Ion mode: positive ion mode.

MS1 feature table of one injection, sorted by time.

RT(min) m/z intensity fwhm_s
15.65 563.528 1.2e2 4
15.65 478.429 1.1e2 10
15.65 670.577 1.1e2 8
15.65 569.469 9.7e1 8
15.65 335.281 9.0e1 4
15.65 648.638 7.8e1 7
15.65 650.656 6.7e1 6
15.65 658.632 5.4e1 5
15.65 500.518 4.5e1 15
15.66 449.378 1.2e2 22
15.66 594.594 1.1e2 5
15.66 596.596 1.0e2 3
15.66 502.419 9.0e1 10
15.66 626.564 7.4e1 5
15.66 582.484 7.1e1 3
15.66 408.357 6.1e1 8
15.66 415.302 5.3e1 7
15.66 393.317 4.8e1 6
15.66 145.956 4.6e1 20
15.66 711.617 4.3e1 4
15.66 412.383 3.4e1 5
15.67 562.524 1.7e2 8
15.67 588.537 1.3e2 9
15.67 483.460 1.2e2 7
15.67 541.445 1.1e2 3
15.67 525.515 9.6e1 9
15.67 407.334 6.9e1 20
15.67 377.307 6.6e1 15
15.68 526.534 1.2e2 11
15.68 605.549 1.1e2 5
15.68 455.417 9.9e1 5
15.68 582.583 7.9e1 4
15.68 616.583 7.1e1 4
15.68 638.655 5.8e1 8
15.68 514.523 5.0e1 4
15.68 417.320 4.1e1 7
15.68 406.339 3.9e1 4
15.68 327.258 3.2e1 7
15.69 467.425 1.4e2 5
15.69 620.602 1.3e2 14
15.69 599.507 1.1e2 4
15.69 558.491 1.1e2 5
15.69 597.503 9.3e1 3
15.69 641.541 7.3e1 3
15.69 674.650 7.2e1 9
15.69 474.384 6.5e1 7
15.69 678.682 4.9e1 7
15.69 486.505 3.6e1 10
15.69 361.253 3.6e1 3
15.69 487.391 1.4e2 12
15.69 615.523 1.4e2 5
15.69 547.492 1.3e2 21
15.69 449.383 1.2e2 6
15.69 419.338 1.0e2 11
15.69 443.344 1.0e2 2
15.69 380.329 6.7e1 12
15.69 446.349 6.4e1 10
15.69 384.351 6.3e1 14
15.69 363.283 6.0e1 7
15.69 245.884 4.1e1 3
15.70 545.472 1.5e2 26
15.70 338.342 1.4e2 13
15.70 591.535 1.3e2 7
15.70 544.476 1.1e2 13
15.70 589.542 9.1e1 6
15.70 471.372 7.1e1 7
15.70 663.634 5.4e1 4
15.70 339.270 4.1e1 3
15.70 678.251 3.8e1 6
15.71 571.476 1.3e2 16
15.71 554.560 1.1e2 5
15.71 335.275 7.8e1 5
15.71 686.640 5.8e1 5
15.71 375.267 4.9e1 10
15.71 678.265 4.7e1 8
15.71 514.536 4.1e1 12
15.71 453.790 3.9e1 15
15.72 523.488 1.6e2 9
15.72 600.512 1.5e2 5
15.72 540.437 7.9e1 8
15.72 425.380 7.5e1 4
15.72 715.589 6.3e1 4
15.72 394.338 5.0e1 5
15.72 704.698 3.9e1 5
15.73 525.505 1.2e2 5
15.73 608.602 1.2e2 5
15.73 436.378 8.0e1 8
15.73 716.546 4.9e1 3
15.73 313.240 4.9e1 4
15.73 481.329 3.7e1 6
15.74 702.544 1.3e2 18
15.74 603.532 1.2e2 8
15.74 642.562 8.9e1 5
15.74 366.315 8.2e1 16
15.74 486.388 5.9e1 7
15.74 420.343 4.4e1 5
15.74 286.908 3.3e1 7
15.75 505.447 1.7e2 6
15.75 556.455 1.3e2 30
15.75 569.481 1.1e2 4
15.75 662.634 8.8e1 5
15.75 630.595 7.2e1 5
15.75 790.601 5.6e1 6
15.75 661.628 4.8e1 4
15.75 652.545 4.4e1 8
15.75 339.339 4.4e1 4
15.75 368.311 3.5e1 9
15.75 458.473 3.2e1 6
15.75 478.421 1.3e2 6
15.75 602.553 1.3e2 26
15.75 499.401 1.3e2 11
15.75 584.492 1.1e2 3
15.75 670.566 1.1e2 4
15.75 660.639 7.6e1 6
15.75 567.564 6.9e1 8
15.75 747.567 6.9e1 20
15.75 365.290 6.3e1 9
15.75 406.326 3.6e1 3
15.76 563.526 1.7e2 3
15.76 506.465 1.6e2 10
15.76 521.477 1.6e2 41
15.76 571.484 1.5e2 5
15.76 613.522 1.0e2 5
15.76 511.401 9.1e1 9
15.76 610.618 8.6e1 5
15.76 431.330 7.0e1 13
15.76 458.362 5.3e1 3
15.76 395.332 4.2e1 10
15.76 742.616 3.3e1 5
15.77 577.540 1.2e2 3
15.77 624.628 1.1e2 7
15.77 455.421 9.5e1 5
15.77 567.461 8.1e1 12
15.77 371.278 5.1e1 4
15.77 389.285 3.8e1 5
15.77 381.324 3.7e1 8
15.78 542.446 1.3e2 45
15.78 656.565 1.1e2 11
15.78 555.457 1.1e2 11
15.78 429.317 6.2e1 8
15.78 676.671 6.0e1 6
15.78 394.345 6.0e1 3
15.78 790.589 5.4e1 8
15.78 375.276 4.5e1 4
15.78 680.690 3.8e1 4
15.78 708.718 3.5e1 3
15.79 513.415 1.4e2 10
15.79 466.423 1.3e2 11
15.79 504.435 1.2e2 8
15.79 568.469 9.1e1 9
15.79 746.580 7.6e1 3
15.79 703.557 7.5e1 8
15.79 408.362 7.0e1 6
15.79 527.534 5.3e1 9
15.80 546.490 1.6e2 19
15.80 504.442 1.3e2 18
15.80 541.447 1.3e2 2
15.80 421.346 1.2e2 6
15.80 530.461 1.1e2 3
15.80 582.582 1.0e2 5
15.80 470.455 8.9e1 8
15.80 662.651 8.1e1 7
15.80 377.301 6.2e1 5
15.80 420.347 4.7e1 8
15.80 533.366 4.4e1 3
15.80 731.582 3.8e1 3
15.80 716.709 3.4e1 5
15.80 592.570 1.5e2 10
15.80 492.441 1.5e2 15
15.80 599.513 1.4e2 9
15.80 518.458 1.3e2 30
15.80 642.550 1.1e2 4
15.80 554.453 8.8e1 11
15.80 660.625 8.7e1 3
15.80 525.404 8.2e1 5
15.80 273.167 5.4e1 10
15.80 725.617 5.0e1 3
15.81 559.487 1.4e2 14
15.81 490.424 1.2e2 19
15.81 648.627 1.2e2 18
15.81 464.405 1.1e2 21
15.81 641.553 9.7e1 4
15.81 675.538 7.2e1 4
15.81 693.622 6.5e1 4
15.81 702.692 4.8e1 14
15.81 791.588 4.4e1 5
15.82 591.523 1.6e2 5
15.82 539.526 1.3e2 7
15.82 450.391 9.3e1 26
15.82 596.511 7.7e1 5
15.82 486.499 5.0e1 4
15.83 547.489 1.6e2 3
15.83 702.548 1.3e2 24
15.83 497.473 1.1e2 7
15.83 469.444 9.4e1 5
15.83 502.426 9.3e1 5
15.83 448.379 9.0e1 9
15.83 581.572 8.3e1 5
15.83 484.490 7.4e1 10
15.83 366.320 6.6e1 3
15.83 417.319 4.7e1 9
15.84 551.520 1.6e2 20
15.84 617.536 1.6e2 3
15.84 587.506 1.5e2 5
15.84 499.403 1.5e2 9
15.84 451.394 1.4e2 27
15.84 397.217 9.8e1 6
15.84 630.576 9.4e1 3
15.84 431.332 7.5e1 8
15.84 726.618 6.0e1 4
15.84 341.282 5.6e1 26
15.84 387.270 3.9e1 5
15.85 506.455 1.6e2 70
15.85 435.365 1.5e2 35
15.85 585.498 1.5e2 30
15.85 473.376 1.4e2 39
15.85 611.516 1.0e2 10
15.85 700.587 9.7e1 5
15.85 409.350 9.4e1 25
15.85 669.555 8.3e1 6
15.85 396.229 6.7e1 5
15.85 455.349 6.6e1 6
15.85 644.495 6.5e1 4
15.85 408.352 6.2e1 10
15.85 291.254 5.7e1 11
15.85 354.193 4.6e1 5
15.85 834.626 4.3e1 3
15.86 408.928 1.6e2 7
15.86 560.509 1.6e2 28
15.86 495.461 1.6e2 17
15.86 481.445 1.5e2 3
15.86 575.524 1.2e2 10
15.86 439.390 1.1e2 32
15.86 626.549 1.1e2 7
15.86 627.534 9.5e1 5
15.86 662.646 8.6e1 4
15.86 397.339 8.3e1 14
15.86 488.409 7.8e1 4
15.86 701.590 7.4e1 6
15.86 460.364 7.4e1 6
15.86 497.384 7.2e1 11
15.86 393.317 5.7e1 6
15.86 361.257 3.9e1 6
15.86 245.878 3.5e1 4
15.86 249.185 3.4e1 5
15.86 532.475 1.6e2 22
15.86 496.482 1.5e2 7
15.86 634.610 1.2e2 5
15.86 406.931 1.2e2 7
15.86 670.574 1.2e2 19
15.86 672.538 9.6e1 8
15.86 616.470 9.4e1 9
15.86 671.582 8.6e1 7
15.86 653.549 7.5e1 8
15.86 102.091 5.5e1 18
15.87 501.414 1.7e2 5
15.87 509.472 1.7e2 8
15.87 580.570 1.5e2 16
15.87 518.460 1.4e2 10
15.87 396.335 1.2e2 37
15.87 401.286 1.2e2 26
15.87 657.537 9.9e1 3
15.87 377.300 8.8e1 6
15.87 514.420 7.9e1 5
15.87 698.598 7.9e1 3
15.87 609.604 7.7e1 5
15.88 602.547 1.5e2 6
15.88 618.584 1.3e2 23
15.88 512.413 1.3e2 3
15.88 526.528 1.2e2 33
15.88 335.278 1.1e2 16
15.88 714.597 1.0e2 6
15.88 740.668 5.1e1 5
15.88 339.274 4.9e1 11
15.88 291.251 4.9e1 7
15.88 728.599 4.8e1 5
15.89 467.422 1.7e2 9
15.89 545.463 1.6e2 7
15.89 466.414 1.4e2 7
15.89 584.502 1.3e2 8
15.89 511.492 1.3e2 21
15.89 596.607 9.2e1 12
15.89 431.340 8.5e1 6
15.89 427.388 8.1e1 19
15.89 554.447 7.6e1 5
15.89 726.633 6.4e1 4
15.89 555.565 5.6e1 5
15.89 760.571 4.7e1 10
15.89 570.597 4.0e1 5
15.90 449.379 1.6e2 16
15.90 628.537 1.5e2 9
15.90 606.587 1.5e2 16
15.90 530.450 1.3e2 26
15.90 471.365 9.8e1 9
15.90 419.333 9.2e1 13
15.90 484.480 9.2e1 4
15.90 540.444 8.7e1 8
15.90 655.553 8.6e1 10
15.90 422.361 8.5e1 12
15.90 686.556 7.4e1 4
15.90 683.571 6.9e1 7
15.90 429.323 6.9e1 4
15.90 751.537 6.5e1 6
15.90 660.499 6.1e1 6
15.90 367.313 5.5e1 4
15.90 528.548 5.0e1 12
15.90 381.329 3.7e1 4
15.90 103.958 3.5e1 50
15.90 406.337 3.4e1 3
15.91 615.510 1.6e2 20
15.91 424.365 1.4e2 15
15.91 577.545 1.4e2 4
15.91 584.496 1.2e2 7
15.91 457.348 1.0e2 21
15.91 746.568 9.6e1 26
15.91 650.652 9.5e1 3
15.91 327.259 4.1e1 5
15.91 499.396 1.4e2 8
15.91 553.450 9.3e1 10
15.91 674.653 7.4e1 11
15.91 470.463 7.1e1 4
15.91 434.361 6.9e1 17
15.91 375.270 5.6e1 9
15.91 717.567 5.3e1 4
15.91 245.882 2.9e1 4
15.92 603.536 1.5e2 4
15.92 565.538 1.5e2 17
15.92 580.574 1.5e2 4
15.92 513.412 1.4e2 3
15.92 558.486 1.4e2 14
15.92 554.562 1.3e2 6
15.92 597.502 1.2e2 15
15.92 478.422 1.2e2 14
15.92 365.287 8.1e1 16
15.92 407.336 7.0e1 17
15.92 499.515 3.1e1 5
15.93 516.434 1.3e2 12
15.93 622.616 1.2e2 20
15.93 443.336 9.0e1 6
15.93 462.392 8.4e1 28
15.93 565.448 7.6e1 5
15.93 638.651 7.2e1 5
15.93 674.507 7.1e1 7
15.93 712.617 6.5e1 3
15.93 444.350 5.2e1 10
15.93 788.603 3.5e1 3
15.94 571.474 1.6e2 11
15.94 547.492 1.6e2 4
15.94 515.428 1.5e2 19
15.94 480.436 1.5e2 26
15.94 554.552 1.5e2 17
15.94 502.417 1.0e2 14
15.94 627.525 9.9e1 3
15.94 436.372 9.8e1 10
15.94 540.434 8.2e1 6
15.94 394.344 5.9e1 8
15.94 373.248 2.9e1 4
15.95 485.384 1.6e2 13
15.95 700.577 1.1e2 5
15.95 669.563 8.7e1 3
15.95 703.549 8.2e1 7
15.95 273.172 6.9e1 5
15.95 434.366 5.6e1 5
15.96 423.357 1.6e2 30
15.96 492.436 1.4e2 5
15.96 568.571 1.2e2 12
15.96 683.563 8.1e1 5
15.96 484.490 6.4e1 4
15.96 514.531 4.9e1 6
15.96 528.552 4.3e1 5
15.96 500.513 4.2e1 3
15.96 420.351 4.1e1 10
15.96 610.197 3.1e1 4
15.97 618.585 1.3e2 5
15.97 593.568 1.1e2 5
15.97 380.320 8.9e1 13
15.97 568.466 8.6e1 6
15.97 500.405 7.6e1 16
15.97 932.652 7.6e1 4
15.97 273.166 6.6e1 10
15.97 744.583 6.6e1 7
15.97 726.630 5.9e1 4
15.97 354.293 5.7e1 8
15.97 291.254 5.6e1 13
15.97 740.644 5.2e1 5
15.97 351.270 5.0e1 6
15.97 560.503 1.4e2 4
15.97 790.602 6.2e1 17
15.97 716.557 6.1e1 9
15.97 724.622 4.5e1 5
15.97 384.340 3.6e1 7
15.97 718.532 3.4e1 4
15.97 399.370 3.3e1 3
15.98 545.464 1.6e2 3
15.98 498.400 1.4e2 39
15.98 469.439 1.1e2 4
15.98 497.476 9.8e1 5
15.98 470.459 8.1e1 6
15.98 551.427 7.6e1 5
15.98 678.676 7.0e1 5
